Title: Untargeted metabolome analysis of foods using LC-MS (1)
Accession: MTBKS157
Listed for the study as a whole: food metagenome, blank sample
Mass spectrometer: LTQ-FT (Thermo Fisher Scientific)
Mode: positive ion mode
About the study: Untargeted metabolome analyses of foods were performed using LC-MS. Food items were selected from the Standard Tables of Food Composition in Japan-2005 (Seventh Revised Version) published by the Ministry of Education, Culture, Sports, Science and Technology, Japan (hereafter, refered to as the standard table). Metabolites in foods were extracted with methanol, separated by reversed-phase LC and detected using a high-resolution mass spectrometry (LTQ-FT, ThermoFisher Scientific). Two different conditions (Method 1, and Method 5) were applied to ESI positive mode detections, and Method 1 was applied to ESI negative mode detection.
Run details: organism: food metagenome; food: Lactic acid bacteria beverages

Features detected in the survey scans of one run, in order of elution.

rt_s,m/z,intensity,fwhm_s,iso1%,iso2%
2231,592.287,2.9e4,12,74,-
2231,666.997,2.3e4,63,-,-
2231,652.840,1.9e4,7,-,-
2232,592.538,4.3e4,11,-,-
2232,940.413,2.8e4,16,82,-
2234,429.226,5.9e4,12,26,-
2234,529.919,2.8e4,10,69,-
2234,878.424,1.9e4,14,44,-
2234,894.399,1.5e4,18,-,-
2236,413.719,1.5e4,9,-,-
2238,385.168,2.2e4,12,37,-
2238,856.376,2.0e4,21,64,18
2238,413.732,1.7e4,15,50,-
2239,434.222,4.7e4,14,65,-
2239,690.506,2.3e4,20,-,-
2239,613.787,2.3e4,22,-,-
2239,639.864,1.6e4,12,58,-
2239,789.150,1.5e4,22,-,-
2241,636.253,1.9e4,9,-,-
2241,644.804,1.5e4,7,-,-
2243,587.961,4.7e4,12,90,-
2243,442.503,1.6e4,7,66,-
2246,652.317,5.9e4,13,67,-
2246,663.251,3.1e4,8,68,-
2246,551.774,1.5e4,13,-,-
2248,817.882,5.5e4,11,92,-
2248,644.805,2.9e4,10,54,-
2248,766.447,2.8e4,13,31,-
2248,1272.080,2.5e4,10,36,-
2248,442.503,2.2e4,7,48,-
2248,636.756,2.2e4,13,52,-
2248,655.266,1.9e4,10,43,-
2250,663.252,3.6e4,7,58,-
2250,789.134,1.9e4,12,-,-
2250,565.290,1.9e4,13,-,-
2250,552.399,1.7e4,17,-,-
2250,394.577,1.5e4,8,-,-
2251,607.815,2.5e4,17,59,-
2251,592.789,2.4e4,10,-,-
2253,414.544,4.6e4,13,54,-
2253,563.771,3.1e4,13,46,-
2253,621.312,2.4e4,12,74,-
2254,666.663,2.1e4,62,72,-
2254,613.746,1.8e4,17,-,-
2258,836.936,3.3e4,12,53,-
2258,569.784,2.3e4,12,-,-
2258,569.533,1.5e4,12,80,-
2260,608.787,7.3e4,27,60,-
2260,773.846,1.8e4,21,42,-
2261,967.463,3.2e4,12,45,-
2263,552.025,2.9e4,12,-,-
2263,551.774,2.9e4,10,51,-
2265,745.015,2.1e4,9,68,-
2265,609.790,1.6e4,16,-,-
2267,570.812,4.6e4,14,54,-
2267,690.493,2.5e4,16,-,-
2267,613.771,2.3e4,20,-,-
2267,1140.619,2.3e4,16,57,-
2267,666.997,1.7e4,44,-,-
2267,725.923,1.5e4,11,55,-
2268,529.271,2.0e4,13,-,-
2268,529.020,1.9e4,11,43,-
2270,1141.578,4.7e4,15,52,16
2270,610.357,3.9e4,13,25,-
2270,477.790,2.5e4,5,-,-
2272,787.422,3.0e4,13,36,-
2272,460.542,2.3e4,11,63,-
2272,789.115,2.0e4,29,-,-
2274,511.512,4.6e4,9,-,-
2274,674.343,3.3e4,13,67,-
2274,511.762,2.6e4,9,-,-
2274,652.404,2.5e4,13,33,-
2274,789.101,2.2e4,13,-,-
2274,424.908,1.7e4,18,-,-
2274,394.559,1.6e4,25,-,-
2276,690.312,3.4e4,13,69,-
2276,690.478,2.6e4,15,93,-
2276,663.872,2.4e4,11,-,-
2276,636.785,2.3e4,15,21,-
2276,682.327,2.2e4,15,84,-
2276,681.680,2.0e4,9,-,-
2276,893.935,1.5e4,29,-,-
2276,1380.909,1.5e4,22,-,-
2276,666.662,1.5e4,48,-,-
2278,477.791,7.3e4,11,45,-
2278,991.497,3.5e4,11,49,-
2278,496.251,1.5e4,11,-,-
2278,954.576,1.5e4,11,50,-
2278,394.570,1.5e4,35,-,-
2279,695.997,1.8e4,15,90,-
2281,691.665,3.5e4,15,-,-
2281,979.560,2.3e4,11,55,-
2281,490.283,2.3e4,13,54,-
2281,613.756,1.7e4,13,-,-
2283,613.746,2.1e4,20,-,-
2283,552.376,1.9e4,24,-,-
2283,893.435,1.5e4,22,-,-
2285,730.891,5.3e4,11,60,-
2285,919.933,2.6e4,13,78,-
2287,861.398,6.2e4,11,95,-
2287,672.356,5.6e4,11,71,-
2287,663.821,3.6e4,11,61,-
2287,1326.679,3.3e4,11,58,25
2287,663.802,1.7e4,17,70,-
2292,894.451,1.9e4,11,95,-
2292,666.663,1.7e4,13,-,-
2292,641.979,1.6e4,11,92,-
2296,410.724,4.1e4,13,26,-
2296,557.542,1.6e4,13,35,-
2298,622.984,2.5e4,19,122,-
2298,1056.487,1.7e4,11,45,-
2300,1096.554,4.7e4,13,59,22
2300,527.760,4.2e4,26,55,-
2300,528.746,1.6e4,11,40,-
2301,557.257,1.5e4,30,37,-
2305,613.769,2.0e4,37,-,-
2305,690.487,2.0e4,35,-,-
2305,659.862,1.6e4,17,82,-
2307,638.388,2.5e4,15,33,-
2307,552.404,1.4e4,33,-,-
2309,979.512,3.5e4,13,50,16
2309,649.864,2.7e4,11,61,-
2309,613.781,2.0e4,33,-,-
2309,756.425,1.5e4,13,38,-
2311,564.277,2.7e4,15,56,-
2311,1127.549,2.3e4,11,63,21
2311,682.346,2.0e4,15,46,-
2315,568.967,2.1e4,18,82,-
2315,873.440,1.9e4,11,117,-
2316,471.232,3.5e4,13,39,-
2316,612.312,3.0e4,15,66,-
2316,664.343,1.8e4,20,51,-
2318,663.844,3.8e4,11,42,-
2318,521.716,2.1e4,13,48,-
2318,1025.977,1.6e4,9,64,-
2320,447.235,3.2e4,15,-,-
2320,798.701,2.4e4,15,130,-
2320,504.796,1.5e4,13,41,-
2322,648.325,3.8e4,15,73,-
2324,1295.687,4.8e4,11,62,22
2324,656.860,3.5e4,13,78,-
2324,892.462,2.9e4,23,59,-
2324,591.262,1.7e4,9,60,-
2324,776.837,1.6e4,17,75,-
2326,968.496,4.0e4,11,41,-
2326,568.838,3.0e4,11,37,-
2327,521.764,3.9e4,12,62,-
2327,758.034,2.6e4,18,-,-
2327,823.505,2.3e4,13,50,-
2327,690.531,2.2e4,17,-,-
2327,613.807,2.2e4,17,-,-
2329,991.495,2.0e4,44,-,-
2331,561.269,1.7e4,13,-,-
2331,684.647,1.5e4,17,102,-
2333,791.874,4.8e4,14,74,-
2333,662.332,3.1e4,38,-,-
2333,514.949,2.3e4,12,78,-
2335,649.340,3.8e4,8,-,-
2335,533.272,3.4e4,14,25,-
2335,676.670,2.0e4,21,-,-
2335,676.335,1.9e4,12,71,-
2335,539.306,1.9e4,10,36,-
2335,958.912,1.8e4,14,85,-
2335,695.787,1.6e4,14,64,-
2337,630.303,3.0e4,14,108,-
2337,649.841,1.5e4,12,-,-
2339,744.682,4.5e4,18,128,-
2339,991.995,2.3e4,38,65,-
2339,613.796,1.9e4,17,-,-
2341,640.823,2.6e4,13,88,-
2343,690.514,1.9e4,44,-,-
2343,613.789,1.9e4,34,-,-
2343,676.339,1.7e4,21,32,-
2349,413.678,6.7e4,11,34,-
2349,789.139,1.5e4,9,-,-
2350,324.207,1.5e4,72,-,-
2352,602.315,3.1e4,13,27,-
2352,662.334,2.3e4,28,-,-
2352,712.868,1.6e4,12,77,-
2354,613.781,2.0e4,8,-,-
2356,532.287,5.1e4,23,24,-
2356,725.383,3.4e4,13,31,-
2356,936.437,2.4e4,10,85,-
2356,597.306,1.8e4,13,50,-
2358,716.847,2.8e4,13,70,-
2358,690.487,1.6e4,13,-,-
2360,321.144,2.7e4,17,14,-
2360,613.759,1.9e4,9,-,-
2360,690.476,1.8e4,11,-,-
2364,550.643,4.7e4,11,100,-
2364,488.761,4.3e4,11,51,-
2364,998.516,3.1e4,13,41,16
2366,977.489,4.3e4,11,38,9
2366,499.761,3.3e4,13,47,-
2368,697.376,5.6e4,12,63,-
2368,274.681,1.8e4,11,24,-
2368,613.781,1.7e4,9,-,-
2369,465.253,3.2e4,13,70,-
2371,690.512,1.9e4,13,-,-
2371,613.791,1.7e4,12,-,-
